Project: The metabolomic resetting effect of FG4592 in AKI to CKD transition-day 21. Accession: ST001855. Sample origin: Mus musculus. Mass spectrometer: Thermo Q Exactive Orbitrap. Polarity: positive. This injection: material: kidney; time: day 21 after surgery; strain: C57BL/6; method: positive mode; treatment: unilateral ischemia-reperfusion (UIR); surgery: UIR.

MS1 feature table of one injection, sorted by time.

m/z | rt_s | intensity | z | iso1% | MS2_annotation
279.2 | 526 | 2.0e7 | - | - |
149.0 | 526 | 1.8e7 | - | - |
132.1 | 526 | 3.1e6 | 1 | 7 |
198.1 | 528 | 1.6e7 | 1 | 14 | C14H16N+
242.2 | 529 | 1.1e7 | - | - | C16H20NO+
279.2 | 531 | 2.1e7 | - | - |
149.0 | 531 | 1.9e7 | 1 | 1 |
149.0 | 534 | 1.8e7 | 1 | 1 |
100.1 | 538 | 3.2e7 | 1 | 6 |
430.2 | 540 | 4.3e6 | - | - | C21H36NO8+
130.0 | 541 | 5.7e6 | 1 | 3 |
130.0 | 544 | 5.4e6 | 1 | 3 |
132.1 | 549 | 3.1e6 | 1 | 7 | C6H14NO2+
179.1 | 552 | 6.9e6 | 1 | 9 |
100.1 | 554 | 3.1e7 | - | - |
149.0 | 555 | 1.9e7 | - | - |
130.1 | 555 | 5.9e6 | - | - |
100.1 | 560 | 3.3e7 | - | - |
130.1 | 561 | 5.5e6 | 1 | 7 |
279.2 | 564 | 2.0e7 | - | - |
100.1 | 567 | 3.2e7 | 1 | 6 |
149.0 | 570 | 1.9e7 | 1 | 1 |
118.1 | 570 | 4.0e6 | - | - |
100.1 | 574 | 3.1e7 | 1 | 2 |
149.0 | 577 | 1.9e7 | - | - |
83.1 | 578 | 7.5e6 | - | - |
218.2 | 580 | 6.5e7 | - | - | C12H28NO2+
131.0 | 580 | 5.9e6 | 1 | 8 |
130.1 | 584 | 5.7e6 | 1 | 5 |
149.0 | 586 | 1.8e7 | - | - |
263.2 | 590 | 6.3e6 | - | - |
149.0 | 601 | 1.8e7 | - | - |
279.2 | 601 | 1.8e7 | - | - |
100.1 | 603 | 3.0e7 | 1 | 2 |
130.0 | 604 | 6.2e6 | 1 | 6 |
279.2 | 609 | 1.9e7 | - | - |
100.1 | 610 | 3.1e7 | 1 | 6 |
83.1 | 613 | 8.2e6 | - | - |
149.0 | 615 | 1.8e7 | - | - |
222.2 | 619 | 7.4e6 | 1 | 5 |
177.1 | 621 | 4.5e6 | 1 | 9 | C12H17O+
300.1 | 621 | 4.1e6 | - | - |
223.2 | 622 | 4.7e6 | - | - |
118.1 | 622 | 3.7e6 | 1 | 6 |
171.1 | 632 | 4.9e6 | 1 | 10 |
83.1 | 635 | 8.0e6 | - | - |
130.0 | 635 | 6.9e6 | - | - |
149.0 | 636 | 1.8e7 | - | - |
353.2 | 638 | 8.0e6 | - | - |
335.2 | 639 | 3.2e6 | 1 | 22 |
354.2 | 641 | 5.2e6 | - | - |
83.1 | 642 | 9.3e6 | - | - |
130.1 | 645 | 6.1e6 | - | - |
130.0 | 648 | 7.1e6 | - | - |
149.0 | 652 | 1.7e7 | - | - |
83.1 | 652 | 8.9e6 | - | - |
149.0 | 655 | 1.9e7 | - | - |
100.1 | 656 | 3.3e7 | 1 | 2 |
118.1 | 658 | 3.7e6 | - | - |
83.1 | 659 | 8.5e6 | - | - |
130.0 | 659 | 6.8e6 | 1 | 6 |
155.0 | 659 | 3.3e6 | 1 | 10 |
100.1 | 662 | 3.5e7 | 1 | 6 |
149.0 | 662 | 1.8e7 | - | - |
279.2 | 664 | 1.9e7 | - | - |
118.1 | 664 | 4.0e6 | - | - |
149.0 | 671 | 1.7e7 | 1 | 3 |
83.1 | 671 | 9.5e6 | - | - |
246.2 | 674 | 6.7e7 | - | - |
290.3 | 679 | 5.8e7 | 1 | 18 | C16H36NO3+
83.1 | 682 | 9.3e6 | - | - |
219.2 | 685 | 2.0e7 | 1 | 16 |
279.2 | 685 | 1.9e7 | - | - |
334.3 | 685 | 9.0e6 | 1 | 18 | C18H40NO4+
149.0 | 686 | 1.8e7 | - | - |
313.2 | 688 | 7.8e6 | 1 | 21 | C20H29N2O+
100.1 | 689 | 3.3e7 | 1 | 3 |
130.1 | 692 | 6.8e6 | - | - |
130.0 | 696 | 7.2e6 | - | - |
100.1 | 699 | 3.2e7 | - | - |
130.1 | 699 | 6.7e6 | - | - |
244.2 | 703 | 9.5e6 | - | - | C13H26NO3+
266.2 | 703 | 8.8e6 | 1 | 11 |
100.1 | 707 | 3.5e7 | 1 | 6 |
149.0 | 707 | 1.7e7 | - | - |
130.1 | 707 | 7.6e6 | - | - |
315.1 | 707 | 4.1e6 | 1 | 18 | C17H19N2O4+
496.3 | 709 | 3.9e6 | - | - | LPC 16:0, C24H50NO7P [M+H]+
269.2 | 711 | 8.8e6 | 1 | 20 |
279.2 | 715 | 1.8e7 | - | - |
213.1 | 718 | 5.5e6 | 1 | 14 |
256.3 | 721 | 5.8e6 | - | - |
291.2 | 724 | 5.0e7 | 1 | 22 |
149.0 | 724 | 1.6e7 | - | - |
100.1 | 726 | 3.3e7 | 1 | 4 |
384.3 | 727 | 5.3e6 | 1 | 26 |
256.3 | 729 | 6.4e6 | 1 | 17 |
318.3 | 729 | 4.5e6 | - | - |
130.1 | 730 | 7.4e6 | - | - |
100.1 | 733 | 3.3e7 | - | - |
274.3 | 733 | 7.8e6 | 1 | 4 |
275.3 | 736 | 1.5e8 | - | - |
83.1 | 736 | 1.5e7 | - | - |
130.1 | 736 | 8.0e6 | - | - |
319.3 | 736 | 3.8e6 | - | - |
230.2 | 738 | 2.3e7 | - | - |
340.3 | 738 | 1.8e7 | 1 | 10 |
256.3 | 738 | 8.3e6 | 1 | 17 |
341.3 | 738 | 3.5e6 | 1 | 33 |
288.3 | 739 | 4.4e7 | 1 | 33 |
320.3 | 739 | 7.5e6 | - | - |
363.3 | 741 | 2.2e7 | 1 | 11 |
406.4 | 741 | 2.1e7 | 1 | 21 |
149.0 | 741 | 1.7e7 | 1 | 1 |
384.3 | 741 | 1.4e7 | 1 | 21 |
428.3 | 741 | 6.8e6 | 1 | 25 |
100.1 | 742 | 3.3e7 | 1 | 6 |
149.0 | 744 | 1.4e7 | 1 | 1 |
244.3 | 744 | 1.1e7 | - | - | C15H34NO+
450.4 | 744 | 3.1e6 | 1 | 24 |
288.3 | 745 | 1.2e8 | 1 | 24 |
272.3 | 745 | 5.9e6 | 1 | 14 | C16H34NO2+
318.3 | 745 | 4.8e6 | - | - | C21H36NO+
83.1 | 747 | 1.4e7 | - | - |
295.2 | 747 | 7.3e6 | 1 | 18 | C18H31O3+
131.5 | 747 | 3.6e6 | - | - |
288.3 | 750 | 5.3e8 | - | - |
244.3 | 750 | 4.0e7 | 1 | 23 |
100.1 | 750 | 2.9e7 | - | - |
332.3 | 750 | 4.4e6 | 1 | 20 |
111.0 | 751 | 1.1e7 | - | - |
100.1 | 753 | 3.0e7 | 1 | 5 |
331.2 | 753 | 8.3e6 | 1 | 19 |
163.1 | 753 | 7.5e6 | 1 | 13 | C11H15O+
353.2 | 753 | 5.8e6 | 1 | 19 |
295.2 | 753 | 4.2e6 | - | - |
313.2 | 753 | 4.0e6 | 1 | 18 |
340.2 | 753 | 3.8e6 | - | - |
288.3 | 756 | 6.7e8 | 1 | 0 |
289.3 | 756 | 1.2e8 | 1 | 9 |
100.1 | 756 | 3.0e7 | 1 | 6 |
214.3 | 756 | 7.1e6 | 1 | 13 |
583.6 | 756 | 3.5e6 | 1 | 34 |
288.3 | 757 | 3.4e8 | 1 | 0 |
228.2 | 757 | 2.6e7 | 1 | 2 |
332.3 | 757 | 2.0e7 | 1 | 20 |
83.1 | 757 | 1.6e7 | - | - |
384.3 | 757 | 8.4e6 | 1 | 10 | C25H38NO2+
110.0 | 757 | 5.3e6 | - | - |
339.2 | 757 | 3.2e6 | - | - |
244.3 | 759 | 6.3e7 | 1 | 12 | C15H34NO+
304.3 | 759 | 9.1e6 | 1 | 17 |
131.5 | 759 | 5.6e6 | - | - |
250.2 | 759 | 4.7e6 | 1 | 14 |
100.1 | 761 | 3.2e7 | 1 | 6 |
279.2 | 761 | 1.7e7 | 1 | 18 |
228.2 | 761 | 1.2e7 | 1 | 4 |
130.0 | 761 | 8.5e6 | 1 | 7 |
340.2 | 761 | 4.3e6 | - | - |
316.3 | 761 | 4.3e6 | 1 | 19 |
100.1 | 764 | 2.9e7 | - | - |
297.2 | 764 | 3.8e6 | 1 | 27 |
100.1 | 765 | 3.0e7 | - | - |
149.0 | 765 | 1.5e7 | - | - |
111.0 | 765 | 1.3e7 | - | - |
286.3 | 765 | 1.2e7 | 1 | 18 |
496.3 | 767 | 1.2e8 | 1 | 26 |
293.2 | 767 | 6.3e6 | - | - |
518.3 | 768 | 1.2e7 | 1 | 28 | LPC 16:0, C24H50NO7P [M+Na]+
288.3 | 768 | 4.5e6 | - | - |
496.3 | 770 | 1.4e8 | - | - |
522.4 | 770 | 4.7e6 | 1 | 29 | LPC 18:1, C26H52NO7P [M+H]+
149.0 | 771 | 1.4e7 | - | - |
100.1 | 773 | 3.0e7 | 1 | 6 |
279.2 | 773 | 1.7e7 | 1 | 16 |
111.0 | 773 | 1.3e7 | - | - |
158.2 | 773 | 9.1e6 | 1 | 9 |
496.3 | 774 | 1.2e8 | - | - |
303.3 | 774 | 3.1e7 | 1 | 8 |
316.3 | 774 | 2.9e7 | - | - | C19H42NO2+
83.1 | 774 | 1.5e7 | 1 | 7 |
368.3 | 774 | 4.7e6 | 1 | 23 |
390.4 | 775 | 1.7e7 | 1 | 23 |
412.3 | 775 | 3.5e6 | 1 | 22 |
258.3 | 775 | 3.4e6 | - | - |
316.3 | 777 | 5.4e7 | 1 | 32 |
316.3 | 778 | 8.1e7 | 1 | 22 |
111.0 | 778 | 1.5e7 | - | - |
341.3 | 781 | 1.2e7 | 1 | 20 |
340.2 | 781 | 5.1e6 | 1 | 5 |
387.2 | 781 | 4.5e6 | - | - |
316.3 | 783 | 1.6e8 | 1 | 34 |
279.2 | 783 | 1.4e7 | - | - |
316.3 | 784 | 2.7e8 | 1 | 21 |
272.3 | 784 | 2.2e7 | 1 | 19 |
300.3 | 784 | 6.5e6 | 1 | 5 |
526.3 | 784 | 3.2e6 | - | - |
282.3 | 784 | 3.1e6 | 1 | 18 |
111.0 | 786 | 1.7e7 | - | - |
331.2 | 787 | 6.2e6 | 1 | 19 | C18H35O5+
